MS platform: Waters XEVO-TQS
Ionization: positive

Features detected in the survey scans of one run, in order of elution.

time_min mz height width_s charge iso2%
0.66 95.898 1.4e7 20 - -
0.66 95.705 1.3e7 12 - -
0.66 95.641 1.3e7 10 - -
0.66 95.577 1.2e7 10 - -
0.66 110.947 4.1e6 12 - -
0.73 130.672 8.3e6 61 - -
0.76 169.799 5.5e6 12 - -
0.76 170.183 4.8e6 14 - -
0.76 170.311 4.7e6 12 - -
0.76 295.049 3.8e6 16 - -
0.80 169.863 5.0e6 12 - -
0.80 169.991 4.9e6 18 - -
0.83 83.922 4.8e6 47 - -
0.87 385.073 3.5e7 8 - -
0.87 385.137 3.5e7 8 - -
0.87 385.329 3.4e7 8 - -
0.87 385.009 3.4e7 8 - -
0.87 384.881 3.4e7 8 - -
0.87 385.201 3.4e7 8 - -
0.87 384.753 3.1e7 8 - -
0.87 385.265 3.1e7 8 - -
0.87 384.817 3.1e7 8 - -
0.87 384.945 3.0e7 8 - -
0.87 385.393 2.9e7 8 - -
0.87 384.689 2.6e7 8 - -
0.87 385.457 2.3e7 8 - -
0.87 384.625 2.3e7 8 - -
0.87 385.521 1.8e7 8 - -
0.87 385.585 1.7e7 10 - -
0.87 384.561 1.6e7 6 - -
0.87 131.184 1.1e7 80 - -
0.87 385.649 1.1e7 10 - -
0.87 101.725 5.9e6 41 - -
0.87 161.218 5.2e6 47 - -
0.87 84.178 4.4e6 33 - -
0.87 161.282 4.1e6 16 - -
0.87 280.578 3.6e6 16 - -
0.90 131.120 1.1e7 61 - -
0.90 758.257 4.2e6 14 - -
0.90 121.258 3.8e6 22 - -
0.90 143.223 3.4e6 16 - -
0.93 120.169 3.2e7 12 - -
0.93 120.233 3.2e7 12 - -
0.93 119.977 3.2e7 18 - -
0.93 119.721 3.1e7 10 - -
0.93 119.913 3.0e7 18 - -
0.93 119.849 2.9e7 18 - -
0.93 120.041 2.8e7 22 - -
0.93 119.785 2.8e7 12 - -
0.93 165.957 2.8e7 18 - -
0.93 120.297 2.6e7 18 - -
0.93 166.277 2.5e7 14 - -
0.93 166.021 2.4e7 20 - -
0.93 166.085 2.3e7 18 - -
0.93 166.149 2.3e7 18 - -
0.93 119.657 2.3e7 24 - -
0.93 166.213 2.3e7 20 - -
0.93 165.764 2.2e7 20 - -
0.93 165.893 2.1e7 20 - -
0.93 165.829 2.1e7 20 - -
0.93 166.341 2.0e7 14 - -
0.93 165.700 1.8e7 18 - -
0.93 165.636 1.5e7 20 - -
0.93 120.425 1.4e7 12 - -
0.93 166.405 1.4e7 20 - -
0.93 166.469 1.2e7 20 - -
0.93 100.060 9.3e6 29 - -
0.93 99.868 9.0e6 51 - -
0.93 100.188 8.8e6 24 - -
0.93 165.508 6.8e6 20 - -
0.93 100.316 6.7e6 43 - -
0.93 166.533 5.8e6 16 - -
0.93 160.962 5.5e6 73 - -
0.93 166.597 5.5e6 12 - -
0.93 86.804 5.0e6 59 - -
0.93 87.124 4.7e6 29 - -
0.93 293.000 4.6e6 14 - -
0.93 161.090 4.5e6 20 - -
0.97 120.105 3.1e7 20 - -
0.97 120.361 1.9e7 27 - -
0.97 119.529 1.5e7 12 - -
0.97 165.572 1.3e7 24 - -
0.97 99.996 1.1e7 24 - -
0.97 99.932 1.1e7 12 - -
0.97 120.489 1.0e7 8 - -
0.97 99.804 9.2e6 51 - -
0.97 100.252 8.4e6 29 - -
0.97 99.676 7.9e6 22 - -
0.97 99.740 7.3e6 53 - -
0.97 103.198 7.2e6 14 - -
0.97 102.942 6.7e6 14 - -
0.97 83.858 5.8e6 31 - -
0.97 99.612 5.2e6 16 - -
0.97 86.932 5.1e6 18 - -
0.97 100.380 5.0e6 20 - -
0.97 84.242 4.7e6 20 - -
0.97 103.134 4.7e6 14 - -
0.97 86.868 4.5e6 20 - -
0.97 83.794 4.4e6 33 - -
1.00 102.110 7.8e6 49 - -
